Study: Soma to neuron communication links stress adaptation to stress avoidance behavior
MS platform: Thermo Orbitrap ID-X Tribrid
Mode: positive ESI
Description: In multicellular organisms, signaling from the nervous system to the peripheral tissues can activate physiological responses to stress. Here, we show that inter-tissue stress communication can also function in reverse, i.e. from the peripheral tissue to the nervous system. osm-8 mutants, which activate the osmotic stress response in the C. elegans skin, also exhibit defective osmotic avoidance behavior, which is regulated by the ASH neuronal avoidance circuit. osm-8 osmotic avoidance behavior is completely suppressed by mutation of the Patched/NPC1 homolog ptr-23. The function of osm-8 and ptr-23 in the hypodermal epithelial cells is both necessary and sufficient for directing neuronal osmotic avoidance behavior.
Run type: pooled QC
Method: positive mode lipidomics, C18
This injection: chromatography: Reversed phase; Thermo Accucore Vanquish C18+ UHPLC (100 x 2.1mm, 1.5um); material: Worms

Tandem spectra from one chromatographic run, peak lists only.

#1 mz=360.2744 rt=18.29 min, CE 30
dominant [> 20 %]: m/z 152.8834; 88.1119; 65.0163; 59.0603

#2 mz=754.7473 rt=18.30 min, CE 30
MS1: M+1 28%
dominant [> 20 %]: m/z 102.1275
intermediate [5–20 %]: m/z 103.1313
minor [≤ 5 %]: m/z 750.4568; 318.9613; 120.9746

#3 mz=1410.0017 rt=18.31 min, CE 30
dominant [> 20 %]: m/z 674.6053; 316.2381; 186.7796

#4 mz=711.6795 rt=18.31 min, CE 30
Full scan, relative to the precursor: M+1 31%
dominant [> 20 %]: m/z 466.0842; 291.7620; 250.2529; 109.1382; 89.1155; 88.1120

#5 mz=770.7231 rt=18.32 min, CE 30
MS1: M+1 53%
dominant [> 20 %]: m/z 468.3194; 249.8638; 184.0730; 173.0812; 118.1232; 113.0599
intermediate [5–20 %]: m/z 445.2422; 103.9713

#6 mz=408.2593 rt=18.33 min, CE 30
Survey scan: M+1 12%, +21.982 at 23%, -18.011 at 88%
dominant [> 20 %]: m/z 383.1477; 195.1234; 118.9628; 90.0941; 88.1121; 80.9808

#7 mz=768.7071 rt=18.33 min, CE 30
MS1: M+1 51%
dominant [> 20 %]: m/z 534.4735; 467.3207; 184.0731; 154.9161; 128.0721; 113.0593

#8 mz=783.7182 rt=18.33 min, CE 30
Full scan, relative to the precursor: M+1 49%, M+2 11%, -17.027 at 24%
dominant [> 20 %]: m/z 555.8771; 446.6654; 184.0731; 148.1590

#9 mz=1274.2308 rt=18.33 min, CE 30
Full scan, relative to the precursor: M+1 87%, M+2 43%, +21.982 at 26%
dominant [> 20 %]: m/z 320.5317; 250.2526; 202.0911; 194.8680

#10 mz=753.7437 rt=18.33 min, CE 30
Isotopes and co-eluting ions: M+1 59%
dominant [> 20 %]: m/z 727.4680; 674.6068; 134.9915; 102.1276

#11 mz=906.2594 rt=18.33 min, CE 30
dominant [> 20 %]: m/z 429.0890; 359.0292; 355.0698; 341.0186; 299.0633; 281.0521; 239.0951; 225.0438; 221.0850; 149.0450

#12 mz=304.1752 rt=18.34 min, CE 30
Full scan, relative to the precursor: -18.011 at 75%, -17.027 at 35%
dominant [> 20 %]: m/z 222.1085; 57.4358

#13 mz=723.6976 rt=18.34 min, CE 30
dominant [> 20 %]: m/z 102.1279; 98.2427; 76.2166

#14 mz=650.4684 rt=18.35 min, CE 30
dominant [> 20 %]: m/z 650.4672
intermediate [5–20 %]: m/z 266.2488; 91.9417; 88.1121

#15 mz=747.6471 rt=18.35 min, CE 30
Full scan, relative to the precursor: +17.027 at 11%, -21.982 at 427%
dominant [> 20 %]: m/z 747.6457
minor [≤ 5 %]: m/z 212.1561; 89.0600; 83.0724

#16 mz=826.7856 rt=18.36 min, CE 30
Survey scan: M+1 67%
dominant [> 20 %]: m/z 646.6428; 252.2605; 251.2564; 250.2530; 102.1278
intermediate [5–20 %]: m/z 648.6641; 645.6373; 239.2568; 238.2536; 184.0738

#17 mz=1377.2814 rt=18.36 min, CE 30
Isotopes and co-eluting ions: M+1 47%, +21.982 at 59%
dominant [> 20 %]: m/z 1081.9557; 675.6075; 544.4752; 406.3347

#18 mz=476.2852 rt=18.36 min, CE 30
dominant [> 20 %]: m/z 106.0157; 102.1277; 88.1123; 84.9977; 59.0607

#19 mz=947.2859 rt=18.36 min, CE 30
dominant [> 20 %]: m/z 600.3482; 249.6760; 184.0730

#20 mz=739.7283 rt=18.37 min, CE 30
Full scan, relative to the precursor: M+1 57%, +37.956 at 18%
dominant [> 20 %]: m/z 173.0800; 113.0594; 88.1121
intermediate [5–20 %]: m/z 187.5945; 77.8261

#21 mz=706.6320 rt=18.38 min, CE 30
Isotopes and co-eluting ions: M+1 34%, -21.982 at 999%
dominant [> 20 %]: m/z 706.6312
minor [≤ 5 %]: m/z 495.2665; 184.0750; 181.0431

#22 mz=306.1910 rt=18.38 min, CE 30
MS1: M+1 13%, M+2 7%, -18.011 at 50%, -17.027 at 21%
dominant [> 20 %]: m/z 207.0392; 190.6821; 82.2801; 58.8052

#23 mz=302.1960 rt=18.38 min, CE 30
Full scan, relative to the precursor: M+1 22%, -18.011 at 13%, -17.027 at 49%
dominant [> 20 %]: m/z 139.0613; 76.7082; 52.0154

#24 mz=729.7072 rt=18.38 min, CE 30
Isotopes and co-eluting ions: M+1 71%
dominant [> 20 %]: m/z 666.6433; 107.7986

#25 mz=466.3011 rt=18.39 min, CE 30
dominant [> 20 %]: m/z 349.4163; 138.5377; 88.1119; 79.0142; 75.5428; 68.5094

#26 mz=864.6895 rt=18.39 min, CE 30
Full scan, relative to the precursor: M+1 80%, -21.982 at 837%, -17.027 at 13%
dominant [> 20 %]: m/z 864.6887
intermediate [5–20 %]: m/z 96.0773
minor [≤ 5 %]: m/z 470.3129; 184.0732; 101.9584

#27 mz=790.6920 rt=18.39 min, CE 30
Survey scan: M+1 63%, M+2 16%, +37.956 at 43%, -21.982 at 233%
dominant [> 20 %]: m/z 184.0740; 88.1120
intermediate [5–20 %]: m/z 632.9691; 133.0866; 119.8979

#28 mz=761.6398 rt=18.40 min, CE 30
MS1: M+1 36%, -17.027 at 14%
dominant [> 20 %]: m/z 184.0741; 96.9361

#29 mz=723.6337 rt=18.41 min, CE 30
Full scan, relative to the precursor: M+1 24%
dominant [> 20 %]: m/z 343.9598; 179.9807; 154.7121; 101.9187; 84.7497; 81.8490

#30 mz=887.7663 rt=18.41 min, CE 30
dominant [> 20 %]: m/z 644.6375; 393.9913; 277.8807; 250.2511; 184.0736

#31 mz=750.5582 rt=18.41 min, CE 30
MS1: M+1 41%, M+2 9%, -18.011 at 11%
dominant [> 20 %]: m/z 88.1120

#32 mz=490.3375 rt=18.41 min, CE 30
dominant [> 20 %]: m/z 169.0870; 88.1118; 79.0281; 59.0604

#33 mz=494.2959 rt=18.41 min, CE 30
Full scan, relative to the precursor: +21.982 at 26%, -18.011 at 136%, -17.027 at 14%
dominant [> 20 %]: m/z 473.2723; 220.1246; 102.1274; 88.1122; 68.9340; 66.0305

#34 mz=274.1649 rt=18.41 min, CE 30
dominant [> 20 %]: m/z 146.7651; 102.9451

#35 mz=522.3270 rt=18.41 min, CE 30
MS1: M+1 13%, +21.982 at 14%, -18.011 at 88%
dominant [> 20 %]: m/z 130.7246; 102.1276; 94.0511; 88.1119

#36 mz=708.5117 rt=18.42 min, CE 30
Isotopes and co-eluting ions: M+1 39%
dominant [> 20 %]: m/z 663.4545; 607.3942; 551.3300; 495.2653
intermediate [5–20 %]: m/z 366.8192; 102.1377; 79.1111; 77.0821

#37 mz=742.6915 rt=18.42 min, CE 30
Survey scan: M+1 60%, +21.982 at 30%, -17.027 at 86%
dominant [> 20 %]: m/z 173.0816; 113.0594
intermediate [5–20 %]: m/z 287.0024; 253.3555; 138.2140

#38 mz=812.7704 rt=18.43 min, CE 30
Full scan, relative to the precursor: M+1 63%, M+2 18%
dominant [> 20 %]: m/z 572.0872; 184.0731; 88.1119
intermediate [5–20 %]: m/z 260.2267; 157.8578

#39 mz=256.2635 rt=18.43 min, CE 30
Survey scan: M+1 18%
dominant [> 20 %]: m/z 256.2627
intermediate [5–20 %]: m/z 104.0478; 78.9017; 60.0469

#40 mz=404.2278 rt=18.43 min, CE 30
dominant [> 20 %]: m/z 222.6245; 102.1276; 88.1119
intermediate [5–20 %]: m/z 249.5789; 89.7778; 59.0605; 54.6997

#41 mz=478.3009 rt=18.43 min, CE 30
dominant [> 20 %]: m/z 88.1119

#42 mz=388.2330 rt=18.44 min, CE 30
dominant [> 20 %]: m/z 88.1119
intermediate [5–20 %]: m/z 243.5412; 199.1229; 117.6145; 102.1274; 62.4300; 60.2946; 54.3759

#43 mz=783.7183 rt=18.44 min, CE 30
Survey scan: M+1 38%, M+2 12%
dominant [> 20 %]: m/z 712.6046; 184.0731; 114.3126; 113.1710

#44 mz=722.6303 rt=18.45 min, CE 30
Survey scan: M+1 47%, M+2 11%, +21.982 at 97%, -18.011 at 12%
dominant [> 20 %]: m/z 297.0848; 292.0869; 265.1636; 204.1527

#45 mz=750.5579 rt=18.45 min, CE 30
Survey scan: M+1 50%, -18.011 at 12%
dominant [> 20 %]: m/z 88.1119

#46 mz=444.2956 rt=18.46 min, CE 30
dominant [> 20 %]: m/z 162.5699; 137.2273; 102.1281; 88.1121; 61.4587; 56.0118

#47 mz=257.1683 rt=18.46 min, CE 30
dominant [> 20 %]: m/z 257.1675
intermediate [5–20 %]: m/z 243.1879; 219.5355; 179.7377; 168.7261; 96.6789

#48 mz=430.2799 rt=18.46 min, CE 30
dominant [> 20 %]: m/z 102.1278; 90.0635; 88.1119; 62.9926

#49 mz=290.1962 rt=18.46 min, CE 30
dominant [> 20 %]: m/z 227.1268; 205.9893; 187.9773; 169.0864

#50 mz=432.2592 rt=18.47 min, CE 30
dominant [> 20 %]: m/z 159.0663; 102.1275; 88.1118
intermediate [5–20 %]: m/z 92.8848

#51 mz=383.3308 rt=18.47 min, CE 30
dominant [> 20 %]: m/z 383.3263; 88.1122
intermediate [5–20 %]: m/z 88.4818; 72.7430

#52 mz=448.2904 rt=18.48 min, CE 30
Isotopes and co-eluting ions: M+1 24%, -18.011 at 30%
dominant [> 20 %]: m/z 88.1119
intermediate [5–20 %]: m/z 297.4285; 257.5353; 135.0547; 96.4676; 81.1249; 68.9301; 64.4673; 56.6549; 55.1755

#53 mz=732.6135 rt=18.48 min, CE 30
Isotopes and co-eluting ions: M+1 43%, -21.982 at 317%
dominant [> 20 %]: m/z 613.5176; 591.5633; 437.3648; 419.3110; 159.1023; 133.0861; 95.0853; 93.0697; 89.0596; 85.0646

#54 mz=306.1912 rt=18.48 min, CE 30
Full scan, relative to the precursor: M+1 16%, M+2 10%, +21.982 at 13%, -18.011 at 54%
dominant [> 20 %]: m/z 245.7480; 242.0843; 181.5935; 84.7190; 71.6829; 62.9260

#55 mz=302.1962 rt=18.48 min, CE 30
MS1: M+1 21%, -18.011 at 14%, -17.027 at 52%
dominant [> 20 %]: m/z 248.1272; 228.1741; 213.3926; 155.3949; 117.2505

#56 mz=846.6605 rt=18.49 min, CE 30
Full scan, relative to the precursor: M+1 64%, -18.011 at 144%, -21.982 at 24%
dominant [> 20 %]: m/z 826.6611; 708.7639; 185.0770; 184.0731
intermediate [5–20 %]: m/z 619.9432

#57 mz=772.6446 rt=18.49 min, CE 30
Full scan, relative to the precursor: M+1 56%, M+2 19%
dominant [> 20 %]: m/z 277.1784; 184.0739; 88.1121

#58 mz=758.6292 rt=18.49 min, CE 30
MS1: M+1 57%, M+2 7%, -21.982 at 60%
dominant [> 20 %]: m/z 285.9140; 184.0740; 95.0853; 81.0700

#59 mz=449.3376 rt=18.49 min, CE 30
dominant [> 20 %]: m/z 88.1122; 59.0603
intermediate [5–20 %]: m/z 356.9757; 186.6178; 143.4464; 107.6779; 96.7795; 83.2381

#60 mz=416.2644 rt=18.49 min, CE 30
dominant [> 20 %]: m/z 211.7229; 119.0856; 88.1120
intermediate [5–20 %]: m/z 170.3594; 94.7401; 73.6586

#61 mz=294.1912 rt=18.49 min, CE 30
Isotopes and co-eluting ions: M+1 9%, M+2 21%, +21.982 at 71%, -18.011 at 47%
dominant [> 20 %]: m/z 146.5027; 145.2028; 124.6489; 107.5934; 104.2602; 50.8426

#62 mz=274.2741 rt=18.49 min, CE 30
dominant [> 20 %]: m/z 274.2747
intermediate [5–20 %]: m/z 239.1284; 139.2614; 86.6815

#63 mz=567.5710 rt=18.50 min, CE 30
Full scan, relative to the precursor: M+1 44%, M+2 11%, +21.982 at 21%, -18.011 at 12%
dominant [> 20 %]: m/z 323.3834; 210.8588; 167.2063; 111.1164; 97.1011; 83.0852; 71.0854

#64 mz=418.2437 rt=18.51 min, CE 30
dominant [> 20 %]: m/z 232.0794; 102.1275; 88.1119; 74.0965

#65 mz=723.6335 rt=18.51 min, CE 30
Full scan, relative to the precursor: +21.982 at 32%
dominant [> 20 %]: m/z 613.3613; 492.7780; 148.1051; 114.1100

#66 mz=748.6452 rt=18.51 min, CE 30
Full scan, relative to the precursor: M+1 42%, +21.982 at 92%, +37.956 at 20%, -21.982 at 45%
dominant [> 20 %]: m/z 582.3386; 381.3181; 208.4363; 88.1117

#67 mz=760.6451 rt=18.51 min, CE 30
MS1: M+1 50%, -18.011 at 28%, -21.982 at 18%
dominant [> 20 %]: m/z 444.4674; 371.3065; 184.0737; 133.0861; 89.0592

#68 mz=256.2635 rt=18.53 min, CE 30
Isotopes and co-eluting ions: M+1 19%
dominant [> 20 %]: m/z 256.2630
intermediate [5–20 %]: m/z 196.7683; 92.8572

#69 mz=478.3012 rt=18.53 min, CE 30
dominant [> 20 %]: m/z 88.1119

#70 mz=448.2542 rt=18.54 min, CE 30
dominant [> 20 %]: m/z 88.1118
intermediate [5–20 %]: m/z 247.0286; 74.0961; 59.0602

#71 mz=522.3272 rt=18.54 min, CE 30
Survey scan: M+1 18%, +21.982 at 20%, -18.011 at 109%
dominant [> 20 %]: m/z 459.4695; 300.1704; 187.1969; 102.1279; 88.1119; 78.9608; 70.9169; 60.0809; 59.0604

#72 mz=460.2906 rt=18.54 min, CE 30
dominant [> 20 %]: m/z 383.3164; 159.0654; 119.0854; 102.1280; 88.1118

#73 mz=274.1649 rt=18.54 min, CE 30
dominant [> 20 %]: m/z 266.7389; 193.1238; 68.0792

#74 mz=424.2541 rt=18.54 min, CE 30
dominant [> 20 %]: m/z 271.2483; 239.1514; 144.8831; 133.0857; 89.0596; 88.1119

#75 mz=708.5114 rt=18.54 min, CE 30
dominant [> 20 %]: m/z 663.4575; 607.3870; 589.5181; 551.3340; 495.2632; 423.3445; 409.3315; 95.0858
intermediate [5–20 %]: m/z 691.2668; 161.8417

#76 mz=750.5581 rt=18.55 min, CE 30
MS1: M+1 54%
dominant [> 20 %]: m/z 88.1120

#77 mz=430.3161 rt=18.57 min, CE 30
dominant [> 20 %]: m/z 318.2022; 102.1274; 88.1120; 85.2032; 61.7118

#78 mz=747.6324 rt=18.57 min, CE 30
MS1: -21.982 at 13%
dominant [> 20 %]: m/z 628.5398; 448.3510; 447.3475; 424.3518; 423.3470; 184.0736; 109.1015; 95.0854; 85.0646; 81.0697

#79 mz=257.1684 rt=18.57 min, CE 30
dominant [> 20 %]: m/z 257.1685
intermediate [5–20 %]: m/z 226.1232; 118.0630

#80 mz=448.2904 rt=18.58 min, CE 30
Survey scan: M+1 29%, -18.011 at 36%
dominant [> 20 %]: m/z 88.1121
intermediate [5–20 %]: m/z 428.5832; 124.7387; 100.3218; 99.0439; 85.8755

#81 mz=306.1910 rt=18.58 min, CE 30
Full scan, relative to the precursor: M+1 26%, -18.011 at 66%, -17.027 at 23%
dominant [> 20 %]: m/z 194.3025; 188.5917; 103.3360; 98.4253; 95.4215; 90.4154

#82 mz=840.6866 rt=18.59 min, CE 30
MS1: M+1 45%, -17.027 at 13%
dominant [> 20 %]: m/z 102.1276
intermediate [5–20 %]: m/z 250.2553; 222.9720; 192.9433; 184.0741; 124.0592

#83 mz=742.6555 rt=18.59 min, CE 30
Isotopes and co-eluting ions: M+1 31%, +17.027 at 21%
dominant [> 20 %]: m/z 128.7689; 88.1118

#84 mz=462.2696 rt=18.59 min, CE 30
dominant [> 20 %]: m/z 150.9847; 102.1275; 88.1118; 59.0604

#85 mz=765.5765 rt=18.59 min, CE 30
dominant [> 20 %]: m/z 102.1275; 88.1119
intermediate [5–20 %]: m/z 232.2442; 89.1154

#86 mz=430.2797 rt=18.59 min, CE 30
dominant [> 20 %]: m/z 200.1057; 137.9629; 123.0217; 88.1118

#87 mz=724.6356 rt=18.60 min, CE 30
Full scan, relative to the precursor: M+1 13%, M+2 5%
dominant [> 20 %]: m/z 637.2547; 305.7035; 91.9843; 88.1120; 76.9831

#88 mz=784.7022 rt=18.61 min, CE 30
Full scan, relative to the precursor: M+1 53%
dominant [> 20 %]: m/z 665.2787; 541.4265; 287.3349; 244.1578; 184.0728; 113.0596

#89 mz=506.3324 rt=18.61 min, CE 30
dominant [> 20 %]: m/z 88.1117
intermediate [5–20 %]: m/z 339.4864; 239.2820; 114.4665; 53.8444

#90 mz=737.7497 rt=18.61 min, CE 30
dominant [> 20 %]: m/z 559.3842; 353.1688; 219.0332; 143.9178; 130.1342; 102.1278; 88.1119

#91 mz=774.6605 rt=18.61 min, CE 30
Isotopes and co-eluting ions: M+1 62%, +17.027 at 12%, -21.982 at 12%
dominant [> 20 %]: m/z 377.2937; 317.2253; 184.0739; 87.0199

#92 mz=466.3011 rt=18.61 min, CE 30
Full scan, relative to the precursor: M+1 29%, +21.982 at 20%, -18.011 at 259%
dominant [> 20 %]: m/z 99.0437; 97.0648; 63.7498; 53.4179; 52.3375

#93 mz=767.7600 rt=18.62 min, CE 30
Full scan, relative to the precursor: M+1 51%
dominant [> 20 %]: m/z 192.2278; 135.7268; 102.1275; 81.6212

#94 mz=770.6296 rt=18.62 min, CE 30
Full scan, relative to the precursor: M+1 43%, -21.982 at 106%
dominant [> 20 %]: m/z 769.1218; 766.1395; 688.6135; 453.7080; 340.3658; 184.0727; 90.0717

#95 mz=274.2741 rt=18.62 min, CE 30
dominant [> 20 %]: m/z 274.2740
intermediate [5–20 %]: m/z 252.0688; 213.8299; 162.0843

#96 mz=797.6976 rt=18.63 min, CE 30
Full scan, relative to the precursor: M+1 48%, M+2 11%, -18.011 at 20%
dominant [> 20 %]: m/z 198.1591; 197.0813; 184.0736; 167.6278

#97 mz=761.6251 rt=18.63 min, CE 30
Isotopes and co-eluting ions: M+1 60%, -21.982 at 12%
dominant [> 20 %]: m/z 761.6272
intermediate [5–20 %]: m/z 701.6088
minor [≤ 5 %]: m/z 534.3644; 262.9369; 184.0742; 166.1502; 135.9664

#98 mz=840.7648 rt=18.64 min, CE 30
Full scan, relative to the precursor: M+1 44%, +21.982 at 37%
dominant [> 20 %]: m/z 251.2565; 250.2531; 102.1272
intermediate [5–20 %]: m/z 252.2614

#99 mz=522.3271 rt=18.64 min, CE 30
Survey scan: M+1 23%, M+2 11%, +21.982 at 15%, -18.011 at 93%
dominant [> 20 %]: m/z 349.2437; 102.1273; 99.0439; 88.1120

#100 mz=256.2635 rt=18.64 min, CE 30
dominant [> 20 %]: m/z 256.2635; 194.0103
intermediate [5–20 %]: m/z 162.9833; 101.2976

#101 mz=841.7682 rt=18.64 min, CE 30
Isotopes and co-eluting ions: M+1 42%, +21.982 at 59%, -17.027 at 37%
dominant [> 20 %]: m/z 722.3465; 194.9165; 102.1278

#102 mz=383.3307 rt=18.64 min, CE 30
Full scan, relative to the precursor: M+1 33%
dominant [> 20 %]: m/z 383.3310; 355.8962; 88.1121
intermediate [5–20 %]: m/z 111.0701

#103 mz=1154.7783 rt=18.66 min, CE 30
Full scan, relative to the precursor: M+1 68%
dominant [> 20 %]: m/z 1132.7924; 1079.3417; 635.4321; 517.3551; 501.3603; 367.2863; 133.0651

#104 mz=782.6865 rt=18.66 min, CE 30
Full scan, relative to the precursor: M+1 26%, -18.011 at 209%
dominant [> 20 %]: m/z 482.1321; 222.0276; 220.0239; 92.9561

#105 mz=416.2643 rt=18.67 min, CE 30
dominant [> 20 %]: m/z 119.0848; 88.1117
intermediate [5–20 %]: m/z 224.8142; 102.1278

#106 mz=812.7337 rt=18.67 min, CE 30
dominant [> 20 %]: m/z 719.9630; 696.4900; 611.1591; 243.7520; 197.0816; 184.0735; 155.9574; 116.0857

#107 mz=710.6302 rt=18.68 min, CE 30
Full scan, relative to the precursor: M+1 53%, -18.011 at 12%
dominant [> 20 %]: m/z 91.4010; 88.1121; 81.8661

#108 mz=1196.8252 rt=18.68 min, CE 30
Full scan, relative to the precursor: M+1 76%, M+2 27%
dominant [> 20 %]: m/z 485.1740; 125.3717; 125.2924

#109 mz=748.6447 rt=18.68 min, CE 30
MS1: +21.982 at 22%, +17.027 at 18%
dominant [> 20 %]: m/z 664.2939; 549.5119; 239.2208; 184.0731

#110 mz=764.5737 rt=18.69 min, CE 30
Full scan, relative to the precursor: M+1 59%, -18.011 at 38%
dominant [> 20 %]: m/z 102.1275
intermediate [5–20 %]: m/z 527.1506

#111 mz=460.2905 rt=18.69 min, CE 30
dominant [> 20 %]: m/z 383.3163; 377.8839; 159.0654; 119.0853; 102.1276; 88.1120; 74.0963; 72.9310

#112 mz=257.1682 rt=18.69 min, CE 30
dominant [> 20 %]: m/z 257.1685
intermediate [5–20 %]: m/z 226.8936; 217.0223; 186.6844; 99.7588; 89.2583; 51.3889

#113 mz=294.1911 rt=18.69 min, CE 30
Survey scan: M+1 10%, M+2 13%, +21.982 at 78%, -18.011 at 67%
dominant [> 20 %]: m/z 238.9156; 173.4374; 121.7242; 93.2135; 74.9325; 73.8387; 55.8486

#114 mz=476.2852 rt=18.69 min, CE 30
dominant [> 20 %]: m/z 147.1369; 102.1278; 88.1118; 68.0484; 59.0603

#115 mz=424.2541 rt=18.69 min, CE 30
dominant [> 20 %]: m/z 241.2092; 239.1472; 133.0860; 89.0597

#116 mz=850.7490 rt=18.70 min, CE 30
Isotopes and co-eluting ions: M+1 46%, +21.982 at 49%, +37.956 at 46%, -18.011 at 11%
dominant [> 20 %]: m/z 442.1147; 265.9267; 101.0996; 99.0805; 95.0854

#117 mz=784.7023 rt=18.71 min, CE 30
dominant [> 20 %]: m/z 336.6120; 210.5041; 184.0736

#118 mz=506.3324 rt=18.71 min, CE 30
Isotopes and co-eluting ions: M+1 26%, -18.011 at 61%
dominant [> 20 %]: m/z 88.1119
intermediate [5–20 %]: m/z 467.9069; 354.1450; 291.7788; 236.0404; 230.9929; 99.0433
